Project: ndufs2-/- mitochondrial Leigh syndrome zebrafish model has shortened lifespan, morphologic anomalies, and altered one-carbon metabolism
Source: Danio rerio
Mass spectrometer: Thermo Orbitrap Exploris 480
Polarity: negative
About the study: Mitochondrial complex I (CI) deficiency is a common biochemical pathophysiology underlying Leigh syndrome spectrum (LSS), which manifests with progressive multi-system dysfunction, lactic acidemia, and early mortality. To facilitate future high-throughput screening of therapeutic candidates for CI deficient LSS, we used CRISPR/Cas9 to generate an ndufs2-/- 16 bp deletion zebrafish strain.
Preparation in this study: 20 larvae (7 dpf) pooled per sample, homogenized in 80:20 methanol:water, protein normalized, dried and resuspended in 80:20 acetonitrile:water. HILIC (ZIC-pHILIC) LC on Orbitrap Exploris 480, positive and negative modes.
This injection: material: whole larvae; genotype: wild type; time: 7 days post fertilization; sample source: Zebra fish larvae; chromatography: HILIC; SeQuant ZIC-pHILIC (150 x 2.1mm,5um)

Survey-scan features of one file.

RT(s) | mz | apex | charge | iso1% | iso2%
490 | 250.094 | 2.4e5 | - | - | -
490 | 131.083 | 2.1e5 | - | - | -
490 | 215.056 | 1.9e5 | - | - | -
490 | 205.072 | 1.8e5 | - | - | -
490 | 498.148 | 1.7e5 | - | - | -
490 | 228.037 | 1.6e5 | - | - | -
490 | 204.005 | 1.6e5 | - | - | -
490 | 697.189 | 1.5e5 | - | - | -
490 | 520.130 | 1.5e5 | - | - | -
490 | 759.836 | 1.3e5 | 2 | 122 | -
490 | 244.023 | 1.2e5 | - | - | -
490 | 88.988 | 1.2e5 | - | - | -
491 | 218.036 | 1.0e6 | - | - | -
491 | 488.163 | 6.2e5 | - | - | -
491 | 228.049 | 4.6e5 | - | - | -
491 | 695.246 | 4.1e5 | - | - | -
491 | 152.036 | 4.1e5 | - | - | -
491 | 243.099 | 3.9e5 | - | - | -
491 | 220.033 | 3.8e5 | - | - | -
491 | 864.281 | 3.7e5 | - | - | -
491 | 878.312 | 3.7e5 | - | - | -
491 | 337.064 | 3.3e5 | - | - | -
491 | 681.215 | 3.2e5 | - | - | -
491 | 367.068 | 2.4e5 | - | - | -
491 | 298.061 | 2.3e5 | - | - | -
491 | 353.037 | 2.2e5 | - | - | -
491 | 842.299 | 1.9e5 | - | - | -
491 | 286.061 | 1.4e5 | - | - | -
491 | 476.166 | 1.4e5 | - | - | -
491 | 1025.365 | 1.3e5 | - | - | -
491 | 315.069 | 1.3e5 | - | - | -
491 | 100.041 | 1.2e5 | - | - | -
491 | 243.077 | 1.2e5 | - | - | -
491 | 159.103 | 1.1e5 | - | - | -
491 | 231.052 | 1.0e5 | - | - | -
493 | 269.249 | 7.0e5 | - | - | -
493 | 337.079 | 6.3e5 | - | - | -
493 | 343.092 | 4.0e5 | - | - | -
493 | 425.147 | 3.8e5 | - | - | -
493 | 98.025 | 3.2e5 | - | - | -
493 | 399.681 | 2.2e5 | - | - | -
493 | 401.131 | 1.5e5 | - | - | -
493 | 534.161 | 1.3e5 | - | - | -
493 | 880.255 | 1.3e5 | - | - | -
493 | 283.192 | 1.2e5 | - | - | -
493 | 403.184 | 1.1e5 | - | - | -
493 | 178.973 | 1.0e5 | - | - | -
494 | 301.066 | 1.3e6 | - | - | -
494 | 182.059 | 6.8e5 | - | - | -
494 | 317.040 | 3.7e5 | - | - | -
494 | 222.045 | 2.2e5 | - | - | -
494 | 634.155 | 2.2e5 | - | - | -
494 | 211.002 | 1.3e5 | - | - | -
494 | 242.085 | 1.2e5 | - | - | -
494 | 280.036 | 1.0e5 | - | - | -
496 | 155.002 | 1.6e6 | - | - | -
496 | 125.025 | 4.6e5 | - | - | -
496 | 133.028 | 3.2e5 | - | - | -
496 | 187.062 | 2.3e5 | - | - | -
496 | 335.066 | 2.3e5 | - | - | -
496 | 786.355 | 2.2e5 | 1 | 38 | -
496 | 474.147 | 2.1e5 | - | - | -
496 | 193.015 | 2.0e5 | - | - | -
496 | 98.967 | 1.9e5 | - | - | -
496 | 242.076 | 1.3e5 | - | - | -
496 | 450.139 | 1.2e5 | - | - | -
497 | 334.126 | 2.0e6 | 1 | 12 | -
497 | 315.097 | 8.0e5 | - | - | -
497 | 324.058 | 3.7e5 | - | - | -
497 | 142.051 | 2.2e5 | - | - | -
497 | 304.116 | 1.3e5 | - | - | -
497 | 231.015 | 1.0e5 | - | - | -
498 | 287.050 | 1.7e6 | - | - | -
498 | 154.013 | 5.1e5 | - | - | -
498 | 303.024 | 4.5e5 | - | - | -
498 | 392.673 | 2.8e5 | - | - | -
498 | 214.034 | 2.5e5 | - | - | -
498 | 803.206 | 2.4e5 | - | - | -
498 | 853.234 | 1.5e5 | - | - | -
498 | 825.188 | 1.3e5 | - | - | -
498 | 252.001 | 1.2e5 | - | - | -
498 | 242.177 | 9.9e4 | - | - | -
500 | 620.139 | 1.4e6 | 1 | 15 | -
500 | 308.086 | 9.4e5 | - | - | -
500 | 330.068 | 8.8e5 | - | - | -
500 | 670.168 | 6.4e5 | 1 | 27 | -
500 | 346.041 | 2.7e5 | - | - | -
500 | 491.152 | 2.2e5 | - | - | -
500 | 642.121 | 2.1e5 | - | - | -
500 | 313.005 | 1.4e5 | - | - | -
500 | 696.200 | 1.0e5 | - | - | -
501 | 547.122 | 1.8e6 | 1 | 18 | -
501 | 351.102 | 1.2e6 | - | - | -
501 | 663.156 | 9.9e5 | 1 | 22 | -
501 | 268.087 | 8.5e5 | 1 | 13 | -
501 | 373.084 | 5.5e5 | - | - | -
501 | 115.015 | 4.1e5 | - | - | -
501 | 358.114 | 3.8e5 | - | - | -
501 | 523.078 | 3.7e5 | 1 | 24 | 31
501 | 304.079 | 3.4e5 | - | - | -
501 | 416.027 | 3.1e5 | - | - | -
501 | 429.059 | 3.0e5 | - | - | -
501 | 846.222 | 2.5e5 | 1 | 36 | -
501 | 323.029 | 2.2e5 | - | - | -
501 | 158.021 | 2.2e5 | - | - | -
501 | 345.040 | 1.8e5 | - | - | -
501 | 176.045 | 1.8e5 | - | - | -
501 | 218.068 | 1.6e5 | - | - | -
501 | 473.085 | 1.6e5 | - | - | -
501 | 530.107 | 1.6e5 | - | - | -
501 | 536.140 | 1.4e5 | - | - | -
503 | 259.058 | 5.4e5 | - | - | -
503 | 379.136 | 3.4e5 | - | - | -
503 | 324.077 | 3.2e5 | - | - | -
503 | 257.051 | 3.1e5 | - | - | -
503 | 162.041 | 2.9e5 | - | - | -
503 | 287.041 | 2.3e5 | - | - | -
503 | 761.148 | 2.0e5 | - | - | -
503 | 685.138 | 2.0e5 | - | - | -
503 | 569.104 | 1.8e5 | - | - | -
503 | 311.169 | 1.7e5 | - | - | -
503 | 250.040 | 1.7e5 | - | - | -
503 | 294.994 | 1.6e5 | - | - | -
503 | 344.083 | 1.5e5 | - | - | -
503 | 367.075 | 1.3e5 | - | - | -
503 | 286.051 | 1.1e5 | - | - | -
503 | 127.040 | 1.0e5 | - | - | -
503 | 585.078 | 1.0e5 | - | - | -
504 | 229.083 | 1.3e6 | 1 | 9 | -
504 | 173.046 | 7.7e5 | - | - | -
504 | 274.105 | 7.2e5 | - | - | -
504 | 282.066 | 6.5e5 | - | - | -
504 | 569.580 | 4.8e5 | 3 | 73 | -
504 | 449.094 | 4.3e5 | - | - | -
504 | 263.010 | 4.1e5 | - | - | -
504 | 471.075 | 2.5e5 | - | - | -
504 | 205.036 | 2.5e5 | - | - | -
504 | 599.094 | 2.4e5 | - | - | -
504 | 1151.978 | 1.6e5 | - | - | -
504 | 207.034 | 1.5e5 | - | - | -
504 | 266.005 | 1.3e5 | - | - | -
504 | 154.948 | 1.3e5 | - | - | -
504 | 308.099 | 1.0e5 | - | - | -
506 | 164.012 | 5.3e5 | - | - | -
506 | 188.963 | 4.4e5 | - | - | -
506 | 266.941 | 2.6e5 | - | - | -
506 | 1047.252 | 2.4e5 | - | - | -
506 | 355.042 | 2.2e5 | - | - | -
506 | 344.006 | 2.1e5 | - | - | -
506 | 285.002 | 1.5e5 | - | - | -
506 | 244.142 | 1.3e5 | - | - | -
506 | 144.031 | 1.0e5 | - | - | -
507 | 329.031 | 1.9e6 | 1 | 13 | -
507 | 238.040 | 7.2e5 | - | - | -
507 | 294.052 | 4.7e5 | - | - | -
507 | 192.989 | 2.2e5 | - | - | -
507 | 959.898 | 1.8e5 | - | - | -
507 | 273.043 | 1.7e5 | - | - | -
507 | 187.073 | 1.4e5 | - | - | -
507 | 423.031 | 1.2e5 | - | - | -
507 | 512.097 | 1.2e5 | - | - | -
507 | 351.013 | 1.2e5 | - | - | -
508 | 261.073 | 2.0e6 | 1 | 9 | -
508 | 247.094 | 5.9e5 | - | - | -
508 | 313.054 | 5.4e5 | - | - | -
508 | 145.051 | 4.5e5 | - | - | -
508 | 166.055 | 1.9e5 | - | - | -
508 | 99.045 | 1.8e5 | - | - | -
508 | 243.063 | 1.4e5 | - | - | -
508 | 215.068 | 1.3e5 | - | - | -
508 | 208.029 | 1.3e5 | - | - | -
508 | 260.137 | 1.3e5 | - | - | -
508 | 144.067 | 1.2e5 | - | - | -
508 | 225.008 | 1.1e5 | - | - | -
508 | 503.163 | 1.0e5 | - | - | -
510 | 258.039 | 1.3e6 | - | - | -
510 | 217.083 | 6.7e5 | - | - | -
510 | 281.046 | 4.0e5 | - | - | -
510 | 216.136 | 3.3e5 | - | - | -
510 | 204.052 | 2.6e5 | - | - | -
510 | 175.062 | 2.1e5 | - | - | -
510 | 273.073 | 1.8e5 | - | - | -
510 | 223.029 | 1.4e5 | - | - | -
510 | 208.935 | 1.3e5 | - | - | -
510 | 960.148 | 1.1e5 | - | - | -
510 | 255.238 | 1.1e5 | - | - | -
510 | 194.906 | 1.1e5 | - | - | -
510 | 213.017 | 1.0e5 | - | - | -
510 | 173.119 | 1.0e5 | - | - | -
511 | 300.050 | 2.0e6 | 1 | 9 | -
511 | 129.020 | 1.7e6 | - | - | -
511 | 141.017 | 1.3e6 | - | - | -
511 | 159.030 | 1.2e6 | - | - | -
511 | 156.991 | 7.2e5 | - | - | -
511 | 183.016 | 4.1e5 | - | - | -
511 | 382.101 | 4.1e5 | - | - | -
511 | 189.041 | 2.5e5 | - | - | -
511 | 260.089 | 2.3e5 | - | - | -
511 | 83.014 | 1.5e5 | - | - | -
511 | 200.057 | 1.2e5 | - | - | -
